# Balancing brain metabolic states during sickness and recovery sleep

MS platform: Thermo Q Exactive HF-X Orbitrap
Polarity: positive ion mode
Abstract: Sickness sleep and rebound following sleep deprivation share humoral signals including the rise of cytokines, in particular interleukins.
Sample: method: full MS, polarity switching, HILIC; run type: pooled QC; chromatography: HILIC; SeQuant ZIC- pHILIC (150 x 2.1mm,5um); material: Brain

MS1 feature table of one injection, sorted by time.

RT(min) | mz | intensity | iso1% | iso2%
9.88 | 176.055 | 4.9e6 | - | -
9.88 | 250.093 | 1.4e6 | 9 | -
9.88 | 298.096 | 7.3e5 | - | -
9.88 | 278.124 | 5.8e5 | - | -
9.88 | 239.106 | 2.9e5 | - | -
9.88 | 217.082 | 2.8e5 | - | -
9.89 | 710.074 | 1.2e6 | - | -
9.89 | 631.092 | 1.1e6 | - | -
9.89 | 220.004 | 9.4e5 | - | -
9.89 | 343.012 | 8.4e5 | - | -
9.89 | 271.105 | 5.3e5 | - | -
9.89 | 466.020 | 4.6e5 | - | -
9.89 | 180.087 | 4.2e5 | - | -
9.91 | 194.084 | 5.4e6 | - | -
9.91 | 353.114 | 1.2e6 | - | -
9.91 | 142.012 | 5.4e5 | - | -
9.91 | 706.102 | 3.2e5 | - | -
9.93 | 424.064 | 4.7e6 | 7 | -
9.93 | 565.083 | 1.3e6 | - | -
9.93 | 589.029 | 7.6e5 | - | -
9.93 | 422.978 | 6.9e5 | - | -
9.93 | 305.027 | 6.6e5 | - | -
9.93 | 687.005 | 3.6e5 | - | -
9.93 | 600.028 | 3.2e5 | - | -
9.93 | 143.023 | 3.2e5 | - | -
9.95 | 545.986 | 1.6e6 | - | -
9.95 | 247.129 | 1.3e6 | 12 | -
9.95 | 164.008 | 1.1e6 | - | -
9.95 | 459.009 | 4.5e5 | - | -
9.95 | 165.113 | 3.8e5 | - | -
9.95 | 221.077 | 3.6e5 | - | -
9.95 | 299.970 | 3.3e5 | - | -
9.95 | 448.009 | 2.9e5 | - | -
9.95 | 482.954 | 2.6e5 | - | -
9.97 | 128.107 | 3.5e6 | - | -
9.97 | 144.982 | 1.0e6 | - | -
9.97 | 379.936 | 6.5e5 | - | -
9.99 | 135.102 | 3.1e6 | - | -
9.99 | 502.944 | 2.7e6 | 7 | -
9.99 | 142.023 | 5.9e5 | - | -
9.99 | 240.003 | 3.7e5 | - | -
10.01 | 459.902 | 4.9e6 | 5 | 2
10.01 | 317.990 | 1.1e6 | - | -
10.01 | 465.078 | 6.0e5 | - | -
10.01 | 142.030 | 4.1e5 | - | -
10.01 | 248.087 | 4.1e5 | - | -
10.01 | 481.884 | 2.8e5 | - | -
10.03 | 335.073 | 1.4e6 | 9 | -
10.03 | 443.942 | 4.6e5 | - | -
10.04 | 324.059 | 5.5e6 | 9 | -
10.04 | 147.076 | 4.7e6 | - | -
10.04 | 152.128 | 1.7e6 | - | -
10.04 | 97.028 | 1.3e6 | - | -
10.04 | 210.134 | 8.3e5 | - | -
10.04 | 679.801 | 3.1e5 | - | -
10.06 | 140.011 | 4.8e6 | - | -
10.06 | 128.107 | 3.5e6 | - | -
10.06 | 338.076 | 3.2e6 | 9 | -
10.06 | 193.998 | 2.2e6 | - | -
10.06 | 599.835 | 3.4e5 | - | -
10.06 | 294.938 | 2.9e5 | - | -
10.06 | 399.904 | 2.8e5 | - | -
10.08 | 116.011 | 1.6e6 | - | -
10.08 | 81.033 | 1.3e6 | - | -
10.08 | 274.948 | 8.9e5 | - | -
10.08 | 433.887 | 5.4e5 | - | -
10.08 | 127.039 | 5.2e5 | - | -
10.08 | 514.837 | 4.9e5 | - | -
10.08 | 181.071 | 4.6e5 | - | -
10.08 | 636.759 | 3.8e5 | - | -
10.08 | 400.969 | 3.7e5 | - | -
10.08 | 120.966 | 3.1e5 | - | -
10.10 | 400.900 | 9.8e5 | - | -
10.10 | 438.842 | 5.5e5 | - | -
10.10 | 383.115 | 3.8e5 | - | -
10.10 | 414.883 | 2.9e5 | - | -
10.10 | 540.833 | 2.6e5 | - | -
10.12 | 203.052 | 2.4e6 | 5 | -
10.12 | 336.894 | 2.0e6 | 4 | -
10.12 | 437.133 | 1.2e6 | 14 | -
10.12 | 244.079 | 4.7e5 | - | -
10.12 | 494.847 | 4.4e5 | - | -
10.12 | 212.103 | 3.2e5 | - | -
10.12 | 439.912 | 3.1e5 | - | -
10.12 | 556.793 | 3.1e5 | - | -
10.12 | 205.082 | 3.0e5 | - | -
10.14 | 194.085 | 5.0e6 | - | -
10.14 | 135.102 | 3.5e6 | - | -
10.14 | 132.102 | 2.1e6 | - | -
10.14 | 86.060 | 1.7e6 | - | -
10.14 | 137.014 | 9.8e5 | 6 | -
10.14 | 261.037 | 6.7e5 | - | -
10.14 | 212.101 | 6.1e5 | - | -
10.14 | 171.005 | 2.7e5 | - | -
10.16 | 216.086 | 1.2e6 | 7 | -
10.16 | 285.121 | 9.8e5 | - | -
10.16 | 256.928 | 8.9e5 | - | -
10.16 | 402.056 | 5.9e5 | - | -
10.16 | 316.904 | 4.8e5 | - | -
10.16 | 382.959 | 3.9e5 | - | -
10.16 | 654.770 | 3.2e5 | - | -
10.18 | 278.063 | 7.9e5 | - | -
10.18 | 319.982 | 2.7e5 | - | -
10.19 | 239.139 | 3.2e6 | 13 | -
10.19 | 109.028 | 2.3e6 | 5 | -
10.19 | 283.019 | 7.7e5 | - | -
10.19 | 245.992 | 3.2e5 | - | -
10.21 | 144.102 | 2.4e6 | 6 | -
10.21 | 562.154 | 1.1e6 | 25 | -
10.21 | 116.107 | 4.1e5 | - | -
10.21 | 482.198 | 3.4e5 | - | -
10.23 | 84.081 | 4.2e5 | - | -
10.25 | 324.059 | 5.8e6 | 9 | -
10.25 | 112.051 | 3.3e6 | 4 | -
10.25 | 217.107 | 2.7e6 | - | -
10.25 | 346.041 | 9.3e5 | - | -
10.25 | 623.031 | 4.8e5 | - | -
10.25 | 588.086 | 4.6e5 | - | -
10.25 | 219.134 | 4.2e5 | - | -
10.25 | 484.116 | 4.1e5 | - | -
10.27 | 223.075 | 5.5e6 | 7 | 4
10.27 | 124.087 | 2.7e6 | - | -
10.27 | 268.102 | 1.2e6 | 10 | -
10.27 | 469.049 | 3.9e5 | - | -
10.31 | 193.998 | 2.6e6 | - | -
10.31 | 191.066 | 1.2e6 | - | -
10.31 | 88.022 | 3.3e5 | - | -
10.34 | 243.026 | 1.5e6 | - | -
10.34 | 219.005 | 1.1e6 | 8 | -
10.34 | 237.016 | 7.5e5 | - | -
10.36 | 261.037 | 8.3e5 | - | -
10.36 | 313.029 | 3.8e5 | - | -
10.38 | 303.047 | 1.6e6 | 7 | -
10.38 | 176.962 | 1.3e6 | - | -
10.38 | 97.028 | 5.2e5 | - | -
10.38 | 273.037 | 4.3e5 | - | -
10.40 | 343.040 | 3.3e5 | - | -
10.42 | 502.986 | 5.0e5 | - | -
10.44 | 124.087 | 2.8e6 | - | -
10.44 | 584.088 | 2.7e6 | 18 | -
10.44 | 580.973 | 1.0e6 | - | -
10.44 | 589.043 | 9.7e5 | 18 | -
10.44 | 426.991 | 7.5e5 | - | -
10.44 | 665.038 | 4.2e5 | - | -
10.44 | 809.010 | 2.7e5 | - | -
10.46 | 97.028 | 9.9e5 | - | -
10.48 | 122.081 | 3.3e6 | - | -
10.50 | 114.066 | 3.7e6 | - | -
10.50 | 147.076 | 3.2e6 | - | -
10.50 | 291.129 | 2.6e6 | 10 | -
10.50 | 262.050 | 4.1e5 | - | -
10.51 | 529.984 | 8.6e5 | 11 | -
10.51 | 346.126 | 5.8e5 | - | -
10.53 | 529.972 | 7.6e5 | 20 | 13
10.53 | 683.966 | 3.9e5 | - | -
10.53 | 570.998 | 3.2e5 | - | -
10.55 | 194.084 | 4.6e6 | - | -
10.55 | 427.095 | 1.4e6 | 13 | -
10.55 | 422.035 | 1.2e6 | 9 | -
10.55 | 871.060 | 7.9e5 | 22 | -
10.55 | 768.066 | 4.5e5 | - | -
10.55 | 522.008 | 2.7e5 | - | -
10.57 | 727.122 | 1.3e6 | 23 | -
10.57 | 540.028 | 1.0e6 | 14 | -
10.57 | 442.042 | 4.4e5 | - | -
10.57 | 212.121 | 4.2e5 | - | -
10.57 | 365.062 | 3.5e5 | - | -
10.59 | 386.047 | 1.8e6 | 12 | -
10.59 | 538.082 | 5.0e5 | - | -
10.59 | 562.010 | 3.5e5 | - | -
10.61 | 130.050 | 4.1e6 | - | -
10.61 | 212.089 | 4.9e5 | - | -
10.61 | 402.021 | 2.6e5 | - | -
10.65 | 132.077 | 5.5e6 | - | -
10.65 | 128.107 | 3.1e6 | - | -
10.65 | 147.076 | 2.8e6 | - | -
10.65 | 624.094 | 2.6e5 | - | -
10.67 | 242.642 | 1.7e6 | 22 | -
10.67 | 243.074 | 1.3e6 | - | -
10.68 | 127.039 | 1.9e6 | 5 | -
10.68 | 207.005 | 8.7e5 | - | -
10.68 | 744.082 | 7.7e5 | 25 | -
10.68 | 243.026 | 6.8e5 | - | -
10.68 | 372.544 | 4.6e5 | - | -
10.68 | 234.077 | 4.2e5 | - | -
10.68 | 298.992 | 3.5e5 | - | -
10.68 | 109.028 | 2.9e5 | - | -
10.68 | 320.108 | 2.6e5 | - | -
10.70 | 278.063 | 3.3e6 | 7 | -
10.70 | 283.019 | 2.7e6 | 5 | -
10.70 | 147.076 | 2.4e6 | - | -
10.70 | 225.016 | 2.1e6 | 4 | -
10.70 | 521.066 | 1.3e6 | 11 | -
10.70 | 458.982 | 4.1e5 | - | -
10.70 | 543.048 | 2.7e5 | - | -
10.72 | 205.118 | 5.2e5 | - | -
10.72 | 339.014 | 4.4e5 | - | -
10.72 | 375.114 | 3.9e5 | - | -
10.74 | 327.079 | 6.2e6 | - | -
10.74 | 437.000 | 2.2e6 | 9 | -
